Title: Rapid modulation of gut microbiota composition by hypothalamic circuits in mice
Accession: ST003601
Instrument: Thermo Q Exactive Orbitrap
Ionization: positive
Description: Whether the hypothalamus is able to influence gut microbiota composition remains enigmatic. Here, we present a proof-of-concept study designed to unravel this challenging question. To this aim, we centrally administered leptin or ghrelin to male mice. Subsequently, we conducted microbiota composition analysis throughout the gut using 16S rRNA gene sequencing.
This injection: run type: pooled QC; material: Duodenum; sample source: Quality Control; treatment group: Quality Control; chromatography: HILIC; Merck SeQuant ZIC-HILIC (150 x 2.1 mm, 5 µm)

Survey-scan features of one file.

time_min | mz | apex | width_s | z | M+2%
4.85 | 106.0526 | 8.3e4 | 228 | - | -
4.85 | 369.2130 | 7.2e4 | 17 | - | -
4.85 | 740.5205 | 7.1e4 | 39 | 1 | -
4.85 | 258.2062 | 6.8e4 | 17 | - | -
4.85 | 148.0489 | 6.7e4 | 16 | - | -
4.85 | 589.3516 | 6.6e4 | 20 | - | -
4.85 | 428.3519 | 6.2e4 | 23 | - | -
4.85 | 503.2456 | 5.8e4 | 13 | - | -
4.85 | 742.5380 | 5.2e4 | 30 | - | -
4.85 | 182.0812 | 5.1e4 | 40 | - | -
4.85 | 302.1709 | 4.4e4 | 20 | - | -
4.85 | 69.0449 | 4.4e4 | 81 | - | -
4.85 | 150.0469 | 4.3e4 | 23 | - | -
4.85 | 122.0601 | 4.3e4 | 53 | - | -
4.85 | 526.2646 | 4.1e4 | 17 | - | -
4.85 | 144.1747 | 3.9e4 | 59 | - | -
4.85 | 667.3404 | 3.9e4 | 52 | - | -
4.85 | 176.1136 | 3.8e4 | 23 | - | -
4.85 | 661.3182 | 3.8e4 | 23 | - | -
4.85 | 538.2804 | 3.5e4 | 23 | - | -
4.85 | 154.0974 | 3.4e4 | 20 | - | -
4.85 | 458.3628 | 3.4e4 | 17 | - | -
4.85 | 227.1392 | 3.4e4 | 26 | - | -
4.85 | 181.1417 | 3.1e4 | 13 | - | -
4.85 | 420.3317 | 3.0e4 | 26 | - | -
4.85 | 230.2115 | 2.9e4 | 17 | - | -
4.85 | 105.0740 | 2.7e4 | 82 | - | -
4.90 | 74.0965 | 1.1e6 | 156 | - | -
4.90 | 220.1002 | 9.3e5 | 20 | 1 | -
4.90 | 531.3098 | 8.5e5 | 43 | 1 | -
4.90 | 160.1332 | 8.4e5 | 16 | 1 | -
4.90 | 88.0757 | 4.3e5 | 68 | - | -
4.90 | 247.1287 | 3.9e5 | 16 | - | -
4.90 | 229.1182 | 3.0e5 | 16 | - | -
4.90 | 224.1072 | 1.9e5 | 16 | - | -
4.90 | 62.0603 | 1.2e5 | 95 | - | -
4.90 | 361.1714 | 1.1e5 | 20 | - | -
4.90 | 123.0854 | 1.0e5 | 78 | - | -
4.90 | 151.1230 | 1.0e5 | 20 | - | -
4.90 | 390.3211 | 1.0e5 | 20 | - | -
4.90 | 130.0611 | 8.7e4 | 23 | - | -
4.90 | 291.1007 | 8.6e4 | 16 | - | -
4.90 | 371.2285 | 7.3e4 | 13 | - | -
4.90 | 148.0378 | 6.9e4 | 13 | - | -
4.90 | 151.0465 | 6.9e4 | 23 | - | -
4.90 | 128.0820 | 6.8e4 | 33 | - | -
4.90 | 148.0366 | 6.6e4 | 23 | - | -
4.90 | 150.0550 | 6.5e4 | 17 | - | -
4.90 | 170.0812 | 6.5e4 | 30 | - | -
4.90 | 232.1179 | 6.1e4 | 26 | - | -
4.90 | 409.2442 | 5.8e4 | 13 | - | -
4.90 | 132.0769 | 5.5e4 | 17 | - | -
4.90 | 293.1493 | 5.3e4 | 23 | - | -
4.90 | 520.2725 | 4.7e4 | 13 | - | -
4.90 | 405.1979 | 4.6e4 | 20 | - | -
4.90 | 184.0605 | 4.5e4 | 17 | - | -
4.90 | 102.0372 | 4.4e4 | 23 | - | -
4.90 | 168.1382 | 4.3e4 | 33 | - | -
4.90 | 470.2606 | 3.6e4 | 13 | - | -
4.90 | 199.1441 | 3.3e4 | 17 | - | -
4.90 | 165.1023 | 3.3e4 | 20 | - | -
4.90 | 112.0757 | 3.2e4 | 59 | - | -
4.90 | 258.1448 | 2.9e4 | 26 | - | -
4.90 | 164.0541 | 2.7e4 | 17 | - | -
4.90 | 144.0807 | 2.6e4 | 52 | - | -
4.90 | 202.1299 | 2.5e4 | 26 | - | -
4.96 | 358.3312 | 5.3e5 | 23 | 1 | -
4.96 | 104.1070 | 3.4e5 | 65 | - | -
4.96 | 210.0916 | 3.0e5 | 26 | - | -
4.96 | 514.2831 | 2.6e5 | 26 | 1 | -
4.96 | 141.1135 | 1.5e5 | 65 | - | -
4.96 | 274.1395 | 6.6e4 | 16 | - | -
4.96 | 132.0114 | 5.0e4 | 16 | - | -
4.96 | 122.0271 | 3.8e4 | 26 | - | -
4.96 | 209.1384 | 3.5e4 | 69 | - | -
4.96 | 162.1125 | 3.4e4 | 23 | - | -
4.96 | 409.3138 | 3.3e4 | 20 | - | -
5.01 | 310.1646 | 7.3e5 | 13 | 1 | -
5.01 | 180.1019 | 7.2e5 | 16 | 1 | -
5.01 | 512.4672 | 2.9e5 | 13 | - | -
5.01 | 120.0807 | 1.7e5 | 49 | - | -
5.01 | 259.2014 | 1.6e5 | 23 | - | -
5.01 | 432.3831 | 1.6e5 | 16 | 1 | -
5.01 | 208.0638 | 1.0e5 | 16 | - | -
5.01 | 716.5214 | 4.8e4 | 39 | - | -
5.01 | 86.0235 | 4.7e4 | 124 | - | -
5.01 | 163.0616 | 4.5e4 | 36 | - | -
5.01 | 456.2449 | 3.7e4 | 13 | - | -
5.01 | 172.1332 | 3.2e4 | 39 | - | -
5.01 | 691.5095 | 2.9e4 | 30 | - | -
5.01 | 141.0659 | 2.7e4 | 23 | - | -
5.07 | 484.4359 | 3.9e5 | 13 | - | -
5.07 | 156.1383 | 2.3e5 | 26 | 1 | -
5.07 | 136.1121 | 1.6e5 | 30 | - | -
5.07 | 293.1129 | 1.5e5 | 13 | - | -
5.07 | 333.2170 | 1.2e5 | 16 | - | -
5.07 | 541.1962 | 9.2e4 | 16 | - | -
5.07 | 144.1383 | 7.5e4 | 26 | - | -
5.07 | 140.1069 | 4.8e4 | 43 | - | -
5.07 | 81.0643 | 4.4e4 | 75 | - | -
5.07 | 192.1382 | 3.9e4 | 33 | - | -
5.07 | 189.1022 | 3.5e4 | 16 | - | -
5.07 | 152.0584 | 3.5e4 | 23 | - | -
5.07 | 161.1073 | 2.6e4 | 23 | - | -
5.12 | 456.4053 | 1.4e6 | 13 | 1 | -
5.12 | 245.0766 | 3.9e5 | 16 | - | -
5.12 | 472.3417 | 3.9e5 | 13 | - | -
5.12 | 476.3732 | 3.2e5 | 13 | - | -
5.12 | 113.0345 | 2.8e5 | 16 | - | -
5.12 | 777.3946 | 2.3e5 | 20 | 1 | -
5.12 | 205.0971 | 1.3e5 | 13 | - | -
5.12 | 794.4212 | 7.6e4 | 13 | - | -
5.12 | 225.1232 | 3.5e4 | 20 | - | -
5.12 | 183.1128 | 2.9e4 | 26 | - | -
5.18 | 194.0672 | 1.2e6 | 13 | 1 | -
5.18 | 450.3581 | 8.5e5 | 16 | 1 | -
5.18 | 342.2635 | 7.9e5 | 10 | 1 | -
5.18 | 446.3261 | 7.2e5 | 13 | 1 | -
5.18 | 442.3886 | 6.1e5 | 13 | - | -
5.18 | 685.3582 | 6.0e5 | 16 | 1 | -
5.18 | 214.1800 | 6.0e5 | 13 | 1 | -
5.18 | 194.1539 | 5.1e5 | 16 | - | -
5.18 | 138.0913 | 5.0e5 | 23 | 1 | -
5.18 | 166.1226 | 3.9e5 | 16 | - | -
5.18 | 83.0804 | 2.9e5 | 23 | - | -
5.18 | 668.3316 | 2.6e5 | 13 | 1 | -
5.18 | 316.2114 | 2.3e5 | 16 | - | -
5.18 | 176.1182 | 2.3e5 | 23 | - | -
5.18 | 440.3727 | 2.2e5 | 13 | - | -
5.18 | 139.0614 | 2.0e5 | 16 | - | -
5.18 | 154.0376 | 1.6e5 | 13 | - | -
5.18 | 66.0340 | 1.6e5 | 298 | - | -
5.18 | 243.1701 | 1.4e5 | 13 | - | -
5.18 | 257.1129 | 1.3e5 | 20 | - | -
5.18 | 236.1643 | 5.7e4 | 33 | - | -
5.18 | 441.3398 | 5.4e4 | 42 | - | -
5.18 | 282.2789 | 5.3e4 | 186 | - | -
5.18 | 170.0964 | 3.8e4 | 53 | - | -
5.18 | 175.1310 | 2.5e4 | 62 | - | -
5.23 | 84.0574 | 7.7e5 | 26 | - | -
5.23 | 67.0418 | 3.9e5 | 166 | - | -
5.23 | 180.1382 | 2.8e5 | 20 | - | -
5.23 | 146.1539 | 2.5e5 | 13 | - | -
5.23 | 190.1073 | 2.0e5 | 13 | - | -
5.23 | 85.0258 | 1.5e5 | 20 | - | -
5.23 | 434.2033 | 8.5e4 | 20 | - | -
5.23 | 223.1439 | 7.2e4 | 16 | - | -
5.23 | 519.1134 | 7.1e4 | 13 | - | -
5.23 | 196.1332 | 6.4e4 | 23 | - | -
5.23 | 131.0816 | 5.7e4 | 23 | - | -
5.23 | 300.3258 | 5.4e4 | 16 | - | -
5.23 | 171.1208 | 4.9e4 | 26 | - | -
5.23 | 186.1489 | 4.7e4 | 36 | - | -
5.23 | 69.0681 | 3.4e4 | 16 | - | -
5.23 | 227.1753 | 3.4e4 | 36 | - | -
5.23 | 110.0545 | 3.1e4 | 68 | - | -
5.23 | 95.0851 | 2.6e4 | 95 | - | -
5.29 | 83.0579 | 6.4e5 | 36 | - | -
5.29 | 286.3101 | 6.0e5 | 13 | 1 | -
5.29 | 412.3419 | 4.6e5 | 13 | 1 | -
5.29 | 185.1073 | 4.3e5 | 13 | - | -
5.29 | 410.2896 | 4.0e5 | 13 | - | -
5.29 | 420.3100 | 2.4e5 | 13 | - | -
5.29 | 100.0840 | 1.9e5 | 13 | - | -
5.29 | 106.0840 | 1.6e5 | 13 | - | -
5.29 | 212.1492 | 1.1e5 | 107 | - | -
5.29 | 101.0710 | 1.1e5 | 49 | - | -
5.29 | 130.1087 | 9.1e4 | 85 | - | -
5.29 | 175.0714 | 7.8e4 | 16 | - | -
5.29 | 164.1070 | 7.2e4 | 23 | - | -
5.29 | 85.0243 | 6.1e4 | 16 | - | -
5.29 | 108.0808 | 5.3e4 | 36 | - | -
5.29 | 171.1127 | 5.2e4 | 13 | - | -
5.29 | 126.1277 | 4.8e4 | 56 | - | -
5.29 | 117.1022 | 3.5e4 | 36 | - | -
5.29 | 156.0721 | 3.5e4 | 59 | - | -
5.34 | 196.1696 | 4.6e5 | 13 | 1 | -
5.34 | 384.3112 | 2.0e5 | 16 | - | -
5.34 | 277.1545 | 1.9e5 | 13 | - | -
5.34 | 137.1073 | 9.2e4 | 36 | - | -
5.34 | 210.1236 | 9.0e4 | 13 | - | -
5.34 | 284.2946 | 7.4e4 | 20 | - | -
5.34 | 168.1230 | 5.1e4 | 98 | - | -
5.34 | 69.0692 | 4.4e4 | 13 | - | -
5.34 | 264.1263 | 4.3e4 | 19 | - | -
5.39 | 124.1121 | 5.2e5 | 16 | - | -
5.39 | 278.1418 | 5.1e4 | 19 | - | -
5.39 | 149.1073 | 5.0e4 | 42 | - | -
5.39 | 272.2946 | 4.4e4 | 26 | - | -
5.39 | 482.2730 | 4.1e4 | 23 | - | -
5.39 | 87.0552 | 2.7e4 | 36 | - | -
5.39 | 177.1022 | 2.5e4 | 26 | - | -
5.39 | 175.1077 | 2.4e4 | 75 | - | -
5.45 | 200.1644 | 9.2e5 | 23 | 1 | -
5.45 | 180.1018 | 7.7e5 | 13 | - | -
5.45 | 470.3472 | 4.2e5 | 16 | 1 | -
5.45 | 392.2792 | 2.5e5 | 16 | 1 | -
5.45 | 156.0589 | 1.7e5 | 16 | - | -
5.45 | 266.1743 | 5.3e4 | 23 | - | -
5.45 | 380.2790 | 2.7e4 | 23 | - | -
